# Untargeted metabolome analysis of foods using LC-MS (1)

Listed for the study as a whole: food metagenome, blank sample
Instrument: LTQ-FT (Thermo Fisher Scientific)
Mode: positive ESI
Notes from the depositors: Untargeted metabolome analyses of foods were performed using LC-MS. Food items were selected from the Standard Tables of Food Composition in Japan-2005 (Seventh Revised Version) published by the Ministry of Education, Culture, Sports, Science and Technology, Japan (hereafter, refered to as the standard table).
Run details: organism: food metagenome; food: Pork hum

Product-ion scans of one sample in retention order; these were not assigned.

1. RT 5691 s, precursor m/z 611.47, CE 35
#Ion m/z;Intensity
309.371;6
349.397;6
355.184;8
356.199;9
365.426;7
395.348;12
407.232;6
409.702;7
417.438;5
421.460;8
439.484;8
461.538;8
497.215;6
501.066;7
501.708;15
519.562;55
527.598;6
537.497;31
555.547;19
557.522;8
575.549;6
593.570;100

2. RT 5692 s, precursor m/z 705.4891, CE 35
#Ion m/z;Intensity
353.331;92
375.351;19
409.321;100
410.335;11
547.546;34
548.451;6
605.403;43
606.734;9
686.947;22
687.686;58
688.646;13

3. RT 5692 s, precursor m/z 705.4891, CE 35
#Ion m/z;Intensity
353.275;100
354.355;15
375.433;13
391.314;4
409.391;97
410.382;13
516.341;6
547.579;52
548.482;10
605.503;31
606.518;12
669.699;4
687.659;40
688.512;17
689.371;6

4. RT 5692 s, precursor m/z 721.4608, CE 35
#Ion m/z;Intensity
272.099;10
335.196;18
367.205;9
391.027;9
409.266;74
437.257;9
480.961;8
551.536;28
563.416;21
587.520;13
593.554;13
596.509;12
605.338;10
607.481;37
621.563;27
635.297;14
637.313;11
643.538;17
659.709;11
682.817;9
702.490;24
703.523;100

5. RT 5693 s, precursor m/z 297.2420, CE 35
#Ion m/z;Intensity
196.979;5
239.227;6
279.182;100

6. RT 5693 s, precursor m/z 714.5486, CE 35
#Ion m/z;Intensity
367.432;16
456.123;12
465.168;18
481.256;11
490.183;44
492.552;20
497.770;35
516.775;13
529.526;15
530.590;71
537.008;100
548.399;13
563.142;17
589.305;19
598.668;33
611.625;19
612.657;42
630.034;28
630.785;22
644.115;39
666.679;19
697.471;44

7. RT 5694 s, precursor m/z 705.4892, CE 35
#Ion m/z;Intensity
353.271;75
375.287;16
409.302;100
547.492;44
548.577;4
605.424;28
606.463;6
687.486;47
688.546;4

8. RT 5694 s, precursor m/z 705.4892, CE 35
#Ion m/z;Intensity
353.288;87
354.288;22
375.449;7
409.335;100
410.291;21
534.336;4
547.471;41
548.583;20
587.636;6
605.560;27
687.583;62
688.741;16

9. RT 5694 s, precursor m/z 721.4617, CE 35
#Ion m/z;Intensity
316.854;17
353.383;23
359.327;24
367.285;23
391.423;20
410.267;19
437.487;22
550.618;16
574.530;24
577.493;20
578.604;20
581.643;44
591.519;42
595.607;17
607.942;37
621.614;88
634.774;21
639.189;19
679.978;37
702.144;63
702.916;54
703.766;100

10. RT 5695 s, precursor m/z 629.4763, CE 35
#Ion m/z;Intensity
351.958;6
457.498;5
483.443;4
500.295;6
501.601;4
515.426;16
516.697;9
538.312;7
539.354;4
556.509;5
593.430;5
594.380;11
611.555;78
612.555;100

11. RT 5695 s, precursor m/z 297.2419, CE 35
#Ion m/z;Intensity
197.097;5
239.129;6
279.239;100

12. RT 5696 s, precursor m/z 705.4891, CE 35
#Ion m/z;Intensity
231.165;7
353.388;19
409.260;100
410.388;23
427.047;14
443.757;6
503.361;5
509.202;14
547.105;15
601.870;9
605.767;14
656.123;27
687.939;48

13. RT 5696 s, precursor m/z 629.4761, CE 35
#Ion m/z;Intensity
515.435;9
593.414;8
611.610;100

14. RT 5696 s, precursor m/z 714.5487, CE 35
#Ion m/z;Intensity
354.212;5
475.670;20
489.573;100
499.155;14
529.443;43
543.422;7
545.337;9
546.955;17
611.594;58
629.734;51
646.746;28
647.706;31
665.677;38
695.802;6
696.638;30

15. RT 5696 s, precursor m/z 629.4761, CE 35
#Ion m/z;Intensity
383.462;5
483.497;8
515.508;8
516.545;11
519.622;6
537.586;5
555.317;5
556.378;5
593.756;8
594.496;9
611.506;86
612.552;100

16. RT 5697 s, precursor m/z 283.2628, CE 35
#Ion m/z;Intensity
171.057;5
184.996;6
199.112;9
212.923;4
224.977;7
227.123;5
247.170;30
265.258;100

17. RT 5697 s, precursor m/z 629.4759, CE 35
#Ion m/z;Intensity
457.316;4
515.377;11
555.555;5
593.494;8
611.515;100

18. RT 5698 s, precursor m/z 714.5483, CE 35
#Ion m/z;Intensity
362.355;22
489.369;43
491.996;15
511.704;14
517.462;9
529.485;66
533.571;19
544.922;12
547.374;34
567.461;12
575.482;11
587.254;15
611.533;100
629.057;47
629.896;63
643.391;12
646.710;36
661.318;26
679.651;24
695.676;25
696.626;64
697.571;27

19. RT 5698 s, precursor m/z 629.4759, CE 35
#Ion m/z;Intensity
335.398;5
336.175;4
372.373;6
383.347;10
401.415;4
487.497;8
513.941;5
515.445;6
516.486;7
555.705;12
611.481;18
612.485;100
613.188;7

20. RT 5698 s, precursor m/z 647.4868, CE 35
#Ion m/z;Intensity
354.221;6
367.245;6
383.274;5
443.533;6
451.525;5
538.598;6
546.624;6
547.497;8
568.724;6
576.403;6
611.562;10
612.485;24
620.452;8
629.586;20
630.596;100

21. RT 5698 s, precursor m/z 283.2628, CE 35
#Ion m/z;Intensity
165.106;6
199.035;7
213.126;6
227.086;9
265.214;100

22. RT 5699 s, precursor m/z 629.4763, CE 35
#Ion m/z;Intensity
513.520;5
515.449;16
593.405;8
611.467;100

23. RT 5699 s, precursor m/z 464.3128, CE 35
#Ion m/z;Intensity
446.431;100

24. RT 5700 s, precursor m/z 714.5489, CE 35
#Ion m/z;Intensity
254.301;8
276.204;6
334.251;5
383.410;7
416.292;9
477.418;7
489.447;15
529.777;33
533.693;8
539.400;11
591.765;9
599.794;8
611.539;16
629.556;100
646.962;17
677.605;6
679.618;14
697.527;29

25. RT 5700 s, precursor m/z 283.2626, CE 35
#Ion m/z;Intensity
134.882;4
149.064;5
185.156;7
198.973;10
213.122;8
225.040;12
247.214;39
265.263;100

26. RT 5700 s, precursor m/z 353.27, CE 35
#Ion m/z;Intensity
335.244;100

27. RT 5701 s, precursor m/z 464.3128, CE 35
#Ion m/z;Intensity
310.366;32
446.297;100

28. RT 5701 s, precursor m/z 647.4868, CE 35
#Ion m/z;Intensity
515.278;5
537.520;6
611.673;22
629.611;100

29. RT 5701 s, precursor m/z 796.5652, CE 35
#Ion m/z;Intensity
529.680;12
778.363;100

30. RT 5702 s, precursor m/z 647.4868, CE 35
#Ion m/z;Intensity
353.326;11
495.285;5
517.291;6
530.485;5
534.553;7
591.537;7
612.665;20
620.641;4
630.416;100

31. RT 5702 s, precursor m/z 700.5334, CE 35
#Ion m/z;Intensity
266.165;44
315.302;82
351.219;21
615.757;75
630.105;100
657.544;44
664.981;41
683.498;38

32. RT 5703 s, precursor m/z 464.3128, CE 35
#Ion m/z;Intensity
310.380;28
446.360;100

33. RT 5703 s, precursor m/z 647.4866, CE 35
#Ion m/z;Intensity
365.212;9
433.097;6
511.506;6
517.482;4
527.443;5
529.538;15
575.599;6
611.655;42
629.504;100
630.356;8

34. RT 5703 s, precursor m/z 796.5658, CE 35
#Ion m/z;Intensity
242.135;6
335.377;7
513.737;8
528.759;6
529.703;5
545.359;6
628.943;10
629.765;11
668.573;6
752.876;13
761.542;8
778.353;100

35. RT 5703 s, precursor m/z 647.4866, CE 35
#Ion m/z;Intensity
537.516;8
591.930;9
612.466;19
630.635;100
631.775;5

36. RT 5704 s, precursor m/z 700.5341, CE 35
#Ion m/z;Intensity
309.340;30
443.465;41
515.343;37
547.669;100
601.647;24
603.521;81
631.649;10
666.648;87
682.541;24
683.702;24

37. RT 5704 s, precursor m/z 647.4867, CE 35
#Ion m/z;Intensity
353.391;10
377.417;11
382.437;6
431.456;9
456.750;5
506.409;5
529.612;6
531.371;5
533.732;14
547.416;4
576.320;5
604.308;5
611.567;38
629.628;100

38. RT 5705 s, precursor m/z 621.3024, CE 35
#Ion m/z;Intensity
269.186;17
325.193;14
341.176;5
397.350;5
416.412;7
503.411;9
545.596;7
567.446;5
571.581;5
575.765;5
585.260;24
590.559;9
602.417;14
603.378;100

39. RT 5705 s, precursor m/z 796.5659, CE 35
#Ion m/z;Intensity
297.266;10
382.459;5
517.623;10
520.562;8
601.658;11
611.454;5
715.087;15
738.714;5
751.813;7
777.847;19
778.449;100
779.766;5

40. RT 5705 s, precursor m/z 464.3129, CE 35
#Ion m/z;Intensity
335.238;5
353.433;4
423.221;13
447.327;44
448.319;100

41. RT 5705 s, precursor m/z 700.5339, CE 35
#Ion m/z;Intensity
241.060;9
314.383;100
317.270;24
349.388;35
370.831;11
459.043;10
472.563;8
479.461;15
541.652;13
545.473;90
567.867;20
570.171;7
575.700;9
590.735;60
591.685;12
601.322;16
621.314;32
643.789;32
658.643;39
682.592;41
683.350;55

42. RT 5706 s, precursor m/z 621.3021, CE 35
#Ion m/z;Intensity
269.282;11
361.345;12
392.402;4
441.264;7
517.932;5
540.955;4
559.741;5
571.076;6
575.333;9
585.583;9
593.169;6
602.627;26
603.414;100

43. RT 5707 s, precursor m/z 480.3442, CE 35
#Ion m/z;Intensity
180.986;30
184.218;31
191.198;18
241.227;8
299.356;24
301.750;15
311.326;10
339.371;97
344.873;12
394.443;16
407.230;12
411.287;9
413.117;15
416.424;22
431.359;8
433.072;17
436.995;11
438.464;15
444.391;14
448.301;13
462.225;100
471.079;26

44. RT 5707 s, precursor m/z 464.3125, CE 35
#Ion m/z;Intensity
311.243;9
353.323;8
367.354;4
416.946;5
423.352;31
430.238;5
448.265;100

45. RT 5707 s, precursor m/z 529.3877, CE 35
#Ion m/z;Intensity
223.054;8
251.201;8
263.037;5
295.202;5
297.195;6
299.233;4
335.328;12
339.351;16
391.214;4
417.435;13
419.451;54
427.487;7
437.415;100
455.487;25
462.087;5
473.504;23
475.785;7
480.532;6
484.795;6
493.499;30
511.001;36
511.655;60

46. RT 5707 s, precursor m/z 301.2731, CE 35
#Ion m/z;Intensity
117.052;18
201.984;22
230.997;12
265.038;22
273.173;32
283.158;100

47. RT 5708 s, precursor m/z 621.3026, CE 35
#Ion m/z;Intensity
245.286;4
261.138;4
307.256;10
354.273;5
361.178;24
447.509;5
463.474;9
478.022;9
479.273;7
507.538;11
529.480;10
550.008;12
577.482;17
585.446;19
592.838;10
602.417;13
603.266;100
603.942;6

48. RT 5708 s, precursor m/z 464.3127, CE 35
#Ion m/z;Intensity
311.357;11
335.166;4
423.352;14
448.287;100

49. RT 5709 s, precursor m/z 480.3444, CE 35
#Ion m/z;Intensity
181.210;19
184.104;17
229.060;11
283.258;23
339.416;21
421.224;15
423.333;11
441.859;13
444.450;7
452.491;6
461.368;27
462.284;31
463.310;100

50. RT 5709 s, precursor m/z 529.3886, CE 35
#Ion m/z;Intensity
185.024;7
189.156;6
239.219;8
259.263;11
301.731;6
385.095;6
403.351;14
419.453;44
437.463;93
455.472;53
457.309;13
465.716;9
471.214;15
473.458;17
475.519;16
485.989;7
493.382;32
495.204;6
506.489;7
509.140;6
511.489;100
519.845;11

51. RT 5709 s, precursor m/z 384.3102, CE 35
#Ion m/z;Intensity
335.219;20
353.172;100
366.274;5

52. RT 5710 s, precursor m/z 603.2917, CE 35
#Ion m/z;Intensity
243.003;12
261.006;7
287.344;76
317.214;20
335.194;6
361.443;100
424.163;10
541.412;4
561.324;7
567.456;7
585.217;34
587.283;6

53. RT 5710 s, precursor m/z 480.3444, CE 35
#Ion m/z;Intensity
157.044;17
193.970;11
194.843;5
216.966;10
273.261;6
282.269;13
287.812;34
308.350;13
325.275;16
420.254;17
424.444;35
438.284;7
443.996;19
445.005;32
449.315;9
462.438;100

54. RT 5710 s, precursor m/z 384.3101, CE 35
#Ion m/z;Intensity
335.368;23
353.139;100

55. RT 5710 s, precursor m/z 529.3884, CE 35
#Ion m/z;Intensity
269.294;10
279.133;6
289.306;8
303.331;5
325.286;6
327.295;5
331.100;5
343.125;5
353.664;6
361.353;5
373.404;5
383.232;6
389.226;5
391.782;6
403.088;5
419.412;36
437.444;100
455.469;21
473.417;10
475.567;8
493.446;9
511.383;63

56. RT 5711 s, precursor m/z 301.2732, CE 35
#Ion m/z;Intensity
158.167;13
164.002;35
187.042;15
208.882;10
238.854;9
255.226;9
283.271;100

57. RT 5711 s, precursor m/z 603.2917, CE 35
#Ion m/z;Intensity
189.196;11
259.237;5
287.354;91
312.070;7
317.129;27
334.845;11
361.401;100
434.398;6
441.362;22
449.407;10
515.123;5
549.664;6
556.505;6
577.692;16
584.358;7
585.316;76

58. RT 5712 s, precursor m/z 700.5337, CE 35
#Ion m/z;Intensity
389.338;29
397.397;17
455.109;60
459.461;51
486.456;100
487.690;18
513.492;22
543.809;30
545.276;64
545.989;65
553.067;22
587.676;18
589.556;27
591.593;18
601.633;57
602.378;14
603.642;26
611.415;19
629.655;42
654.079;17
682.327;79
683.302;20

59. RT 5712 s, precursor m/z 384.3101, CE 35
#Ion m/z;Intensity
335.270;25
353.123;100

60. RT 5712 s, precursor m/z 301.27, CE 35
#Ion m/z;Intensity
171.126;13
224.884;9
227.255;5
257.933;7
283.326;100

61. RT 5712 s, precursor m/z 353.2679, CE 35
#Ion m/z;Intensity
313.172;32
331.227;7
335.735;8
336.375;100

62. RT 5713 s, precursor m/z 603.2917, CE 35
#Ion m/z;Intensity
199.116;5
213.021;5
261.041;5
269.254;52
281.088;4
287.287;41
317.120;18
361.384;100
415.111;5
441.431;9
543.201;5
584.824;10
585.512;26

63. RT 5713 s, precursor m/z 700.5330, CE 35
#Ion m/z;Intensity
269.308;14
303.829;63
345.387;5
350.238;16
351.121;18
407.833;24
411.464;6
417.704;20
479.246;15
525.286;10
539.147;7
545.916;37
567.117;8
571.568;26
603.844;19
631.567;100
633.720;9
658.019;19
673.092;12
682.675;71
683.624;39
695.691;5
